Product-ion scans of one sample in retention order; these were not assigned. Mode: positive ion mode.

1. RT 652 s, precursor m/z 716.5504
59.0489 1.00 / 101.0956 0.52 / 115.0749 0.33 / 117.0908 0.64
119.0970 0.25 / 160.1418 0.05 / 175.1318 0.23 / 217.1775 0.24
233.1772 0.25 / 255.2286 0.21 / 276.2211 0.23 / 292.2248 0.32
292.2955 0.05 / 349.2562 0.09 / 407.2922 0.15 / 585.4614 0.15
602.7552 0.15 / 625.7399 0.14 / 701.5245 0.15 / 716.5564 0.67

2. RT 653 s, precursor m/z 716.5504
59.0499 1.00 / 89.0607 0.16 / 115.0745 0.05 / 117.0898 0.25
158.9861 0.09 / 159.1369 0.12 / 161.0807 0.14 / 175.1346 0.22
291.2159 0.14 / 312.1999 0.10 / 387.2135 0.12 / 465.3495 0.06
561.3444 0.06 / 571.2314 0.06 / 581.4251 0.06 / 636.4340 0.08
642.3416 0.11 / 716.5545 0.58

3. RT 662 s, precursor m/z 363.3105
55.0533 0.43 / 57.0698 0.28 / 58.0661 0.45 / 70.0635 1.00

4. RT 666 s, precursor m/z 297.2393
58.0660 0.79 / 81.0693 1.00 / 118.1205 0.83 / 203.1149 0.81
218.1413 0.36 / 239.0842 0.39 / 297.2357 0.50

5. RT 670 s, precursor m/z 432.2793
119.0864 0.13 / 147.0666 0.05 / 265.1640 0.08 / 351.1579 0.41
352.1717 0.15 / 353.1809 1.00 / 373.2681 0.06 / 391.1684 0.10
393.2967 0.08 / 415.2557 0.23

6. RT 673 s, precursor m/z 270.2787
57.0578 0.53 / 57.0711 0.78 / 58.0667 0.34 / 84.0811 1.00
102.0908 0.91 / 191.0977 0.32 / 231.2149 0.11 / 245.1157 0.40
254.2488 0.40

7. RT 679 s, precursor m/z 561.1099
89.0581 0.18 / 133.0861 0.10 / 141.0524 0.04 / 237.1064 0.06
365.1690 0.08 / 385.2531 0.04 / 471.3510 0.10 / 476.5623 0.06
481.2630 0.21 / 547.3302 0.08 / 561.1107 1.00

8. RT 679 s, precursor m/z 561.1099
71.0871 0.41 / 89.0599 1.00 / 259.1795 0.39 / 345.2347 0.09
462.9460 0.20 / 481.2703 0.04 / 561.1149 0.38

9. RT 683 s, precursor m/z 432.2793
75.0425 0.08 / 87.0421 0.05 / 89.0578 1.00 / 166.0840 0.09
327.7569 0.10 / 373.3275 0.14 / 373.7701 0.11

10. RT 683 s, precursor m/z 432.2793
88.0015 1.00 / 107.0919 0.05 / 142.1589 0.33 / 162.9424 0.81
182.0953 0.19 / 185.0945 0.87 / 267.0625 0.32 / 301.1266 0.20

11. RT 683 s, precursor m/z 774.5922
59.0501 0.20 / 97.0996 0.19 / 118.0951 0.11 / 131.0714 0.24
175.1339 0.65 / 184.0705 0.25 / 217.1772 0.08 / 233.1721 0.22
309.1859 0.22 / 329.3058 0.05 / 349.7803 0.23 / 465.3405 0.12
639.4711 0.15 / 688.2724 0.28 / 706.7792 0.04 / 756.6579 0.04
774.5938 1.00

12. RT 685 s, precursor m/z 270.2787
99.0430 0.40 / 102.0926 0.28 / 121.1013 0.12 / 145.0998 0.12
168.0930 0.45 / 172.1691 0.47 / 207.1469 0.06 / 212.2350 0.04
225.1725 0.06 / 254.2456 0.15 / 270.2815 1.00

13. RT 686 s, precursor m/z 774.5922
59.0503 1.00 / 60.0537 0.19 / 89.0608 0.19 / 104.1057 0.07
106.0670 0.09 / 117.0897 0.05 / 255.2318 0.05 / 563.8701 0.06

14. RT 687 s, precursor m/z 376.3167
71.0872 0.04 / 121.1010 0.06 / 213.1861 0.24 / 334.2116 0.07
337.1696 0.06 / 343.8220 0.07 / 359.1972 0.07 / 376.3176 1.00

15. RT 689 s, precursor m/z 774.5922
59.0510 0.43 / 101.0984 0.19 / 117.0921 0.34 / 175.1330 0.33
176.1386 0.04 / 178.1519 0.07 / 184.0772 0.08 / 289.2085 0.06
407.3000 0.09 / 409.3062 0.05 / 531.3394 0.08 / 563.4142 0.05
679.4846 0.08 / 696.4296 0.10 / 757.5660 0.11 / 759.5535 0.06
774.5955 1.00

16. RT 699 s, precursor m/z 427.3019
351.1681 0.11 / 389.7076 0.02 / 402.2218 0.03 / 427.3039 1.00

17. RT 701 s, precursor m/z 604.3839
87.0441 0.65 / 121.0639 0.37 / 161.0955 0.51 / 177.1254 1.00
179.1314 0.10 / 184.0714 0.31 / 243.1207 0.29 / 293.0230 0.44
327.9646 0.04 / 338.1559 0.39 / 377.4284 0.07

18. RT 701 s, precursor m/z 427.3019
73.0470 0.10 / 87.0621 0.03 / 89.0581 0.15 / 90.0626 0.11
133.0867 0.13 / 165.0919 0.18 / 177.1122 0.20 / 283.0308 0.08
342.0285 0.17 / 383.1595 0.16 / 383.8006 0.14 / 386.9286 0.09
427.3038 1.00

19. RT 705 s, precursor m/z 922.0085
740.7460 0.08 / 755.3865 0.22 / 922.0045 1.00

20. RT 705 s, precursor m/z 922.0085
102.0996 0.28 / 189.1498 0.19 / 226.1508 0.25 / 250.9113 0.23
411.9391 0.46 / 422.7561 0.09 / 433.9392 0.17 / 644.6701 0.07
742.1954 0.08 / 769.9981 0.06 / 922.0025 1.00

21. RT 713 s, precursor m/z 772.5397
59.0492 0.13 / 91.0739 0.10 / 171.1379 1.00 / 171.7984 0.05
173.1457 0.09 / 184.0745 0.33 / 215.1661 0.09 / 419.2360 0.04

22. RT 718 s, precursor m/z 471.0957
59.0603 0.08 / 337.3310 0.04 / 339.8035 0.14 / 349.1516 0.09
391.2002 0.18 / 402.9806 0.06 / 425.1252 0.23 / 455.2498 0.05
471.0966 1.00

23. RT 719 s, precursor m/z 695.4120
133.0841 0.09 / 179.1131 0.09 / 263.1567 0.05 / 265.1626 0.18
395.1881 0.03 / 504.5797 0.02 / 529.3278 0.05 / 555.3371 0.05
591.3572 0.09 / 667.0793 0.18 / 679.4120 0.03 / 679.4660 0.03
680.4056 0.02 / 695.4073 1.00

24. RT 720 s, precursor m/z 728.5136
171.1373 1.00 / 172.1394 0.15 / 173.1431 0.08 / 302.2892 0.14
335.7554 0.15 / 449.3592 0.06 / 712.3907 0.06 / 728.5066 0.73

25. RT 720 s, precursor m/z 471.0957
298.0666 0.09 / 341.1182 0.09 / 388.9933 0.23 / 400.2702 0.06
410.7525 0.31 / 418.1145 0.04 / 471.0922 1.00

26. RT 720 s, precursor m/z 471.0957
87.0445 1.00 / 87.0711 0.05 / 220.0908 0.34 / 269.0236 0.32
326.9674 0.76

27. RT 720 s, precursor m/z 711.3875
89.0572 0.22 / 90.0609 0.35 / 172.1397 0.05 / 297.1499 0.12
329.3733 0.08 / 366.7744 0.13 / 500.2730 0.11 / 576.2901 0.09
711.3799 1.00

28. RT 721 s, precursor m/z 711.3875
73.0465 0.84 / 133.0839 1.00 / 303.1957 0.28 / 596.9289 0.10
612.2660 0.08 / 711.3892 0.14

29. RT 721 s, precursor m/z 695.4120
97.0991 0.24 / 133.0875 0.04 / 176.0998 0.17 / 177.1108 0.11
298.1736 0.37 / 361.9825 0.29 / 372.2275 0.02 / 502.9973 0.04
536.9667 0.03 / 669.2827 0.08 / 691.3063 0.03 / 693.6524 0.04
695.4097 1.00

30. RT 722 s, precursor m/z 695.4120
71.0849 0.55 / 111.0433 0.21 / 139.0399 0.33 / 183.9427 0.05
198.1864 0.54 / 214.1585 1.00 / 255.1700 0.71 / 301.1779 0.49
428.3510 0.39 / 591.1899 0.09 / 625.4426 0.62

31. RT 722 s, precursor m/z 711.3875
220.1226 0.28 / 267.0812 0.22 / 665.9573 0.21 / 677.9143 0.28
694.3820 0.09 / 702.5632 0.12 / 711.3806 1.00

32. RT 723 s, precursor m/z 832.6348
59.0493 1.00 / 101.0953 0.29 / 291.2143 0.05 / 465.3400 0.20
630.7905 0.15 / 769.5745 0.08 / 815.6024 0.07 / 832.6316 0.79

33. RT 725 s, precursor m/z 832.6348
59.0503 0.27 / 117.0893 0.54 / 118.0912 0.08 / 175.1287 0.12
176.1339 0.27 / 407.2935 0.06 / 441.2729 0.06 / 729.3168 0.15
832.6249 1.00

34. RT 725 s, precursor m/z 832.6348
59.0488 1.00 / 117.0884 0.13 / 505.9863 0.04 / 668.4105 0.08

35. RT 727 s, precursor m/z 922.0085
371.1022 0.07 / 882.9915 0.02 / 884.5692 0.03 / 922.0077 1.00

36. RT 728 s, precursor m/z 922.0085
61.0533 0.17 / 64.9762 0.12 / 185.9513 0.10 / 256.7866 0.43
592.2392 0.11 / 694.8541 0.28 / 810.9975 0.03 / 922.0132 1.00

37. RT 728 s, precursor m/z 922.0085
87.0433 0.51 / 93.0133 0.12 / 362.9209 0.08 / 452.9364 0.07
516.9474 0.11 / 545.0330 0.15 / 615.2985 0.05 / 658.9734 0.15
677.9664 0.12 / 678.9606 0.26 / 789.9881 0.60 / 790.9933 0.05
791.9985 0.10 / 922.0124 1.00

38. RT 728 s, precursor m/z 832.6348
57.0338 0.36 / 59.0507 1.00 / 117.0931 0.07 / 175.1317 0.96
233.1749 0.86 / 408.3008 0.10 / 675.0453 0.12 / 709.0956 0.04
752.0488 0.10 / 753.3876 0.10 / 832.6391 0.91

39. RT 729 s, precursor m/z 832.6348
57.0339 0.15 / 59.0504 1.00 / 60.0536 0.15 / 119.0845 0.10
174.1292 0.10 / 495.1464 0.12

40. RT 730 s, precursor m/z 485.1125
64.0160 0.02 / 99.0450 0.03 / 133.0835 0.03 / 158.9607 0.04
205.1055 0.02 / 270.2787 0.03 / 285.1105 0.05 / 412.8412 0.02
443.2927 0.01 / 485.1135 1.00

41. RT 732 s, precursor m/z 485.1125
57.9342 0.35 / 73.0453 1.00 / 231.9813 0.32 / 249.0022 0.13
300.0333 0.05 / 470.2567 0.17

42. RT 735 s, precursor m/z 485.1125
89.0577 0.01 / 133.0844 0.02 / 133.1003 0.02 / 170.1257 0.01
199.1249 0.02 / 228.0309 0.01 / 337.0606 0.01 / 472.9955 0.01
485.1128 1.00

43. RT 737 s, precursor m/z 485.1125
57.0698 0.01 / 72.0879 0.02 / 184.0712 0.01 / 238.1525 0.02
265.1640 0.03 / 281.0520 0.01 / 305.2461 0.02 / 404.9012 0.01
468.2457 0.01 / 485.1122 1.00

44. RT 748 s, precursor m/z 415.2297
73.0462 0.06 / 83.0835 0.04 / 119.0848 0.83 / 131.0683 0.06
154.0400 0.09 / 163.0169 0.11 / 177.0054 0.05 / 245.2217 0.09
256.7806 0.04 / 295.1927 1.00 / 296.1962 0.33 / 299.1961 0.09
369.2302 0.15 / 399.1525 0.05 / 400.9801 0.05 / 415.2339 0.08

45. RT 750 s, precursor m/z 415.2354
119.0857 0.27 / 131.0006 0.06 / 282.1931 0.06 / 295.1946 1.00
296.1987 0.32 / 299.0968 0.05 / 369.2307 0.10 / 397.2299 0.04
415.2396 0.09

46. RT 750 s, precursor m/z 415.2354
84.9602 0.05 / 107.0087 0.05 / 112.9898 0.04 / 119.0843 0.05
131.0019 0.18 / 295.1945 1.00 / 296.2002 0.14

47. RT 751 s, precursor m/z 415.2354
119.0856 0.43 / 295.1956 1.00 / 296.1977 0.15 / 369.2334 0.04
415.2356 0.11

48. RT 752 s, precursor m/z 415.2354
54.9860 0.82 / 56.9648 1.00 / 57.0329 0.22 / 58.9605 0.18
80.9992 0.10 / 82.9800 0.78 / 84.9954 0.30 / 95.0168 0.89
109.0323 0.47 / 111.0485 0.25 / 119.0866 0.16 / 120.0886 0.24
121.0329 0.41 / 123.0475 0.42 / 123.9868 0.23 / 131.0018 0.18
135.0498 0.10 / 139.0794 0.13 / 151.0781 0.29 / 165.0935 0.32
195.0694 0.12 / 218.1277 0.09 / 221.1547 0.11 / 247.1753 0.23
295.1948 0.61 / 296.1956 0.18 / 326.9598 0.13 / 327.9652 0.13

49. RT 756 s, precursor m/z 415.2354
56.9652 0.27 / 57.0724 0.05 / 73.0473 0.18 / 91.0539 0.11
119.0844 1.00 / 139.0818 0.06 / 165.0942 0.12 / 193.1302 0.08
247.1742 0.05 / 295.1935 0.75 / 326.3371 0.04

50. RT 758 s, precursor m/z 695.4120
89.0609 0.09 / 111.1178 0.04 / 133.0862 0.24 / 177.1098 0.10
178.1210 0.02 / 221.1449 0.08 / 266.1731 0.07 / 292.1489 0.06
349.7746 0.06 / 400.1903 0.03 / 516.7682 0.15 / 658.9024 0.07
679.0527 0.11 / 679.4041 0.17 / 688.9784 0.20 / 695.4171 1.00

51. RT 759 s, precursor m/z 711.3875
318.9354 0.14 / 365.2362 0.34 / 569.8652 0.11 / 590.9569 0.14
704.4468 1.00 / 708.0615 0.07

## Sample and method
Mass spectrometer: 6545 Q-TOF LC/MS
Sample: run type: blank
Title: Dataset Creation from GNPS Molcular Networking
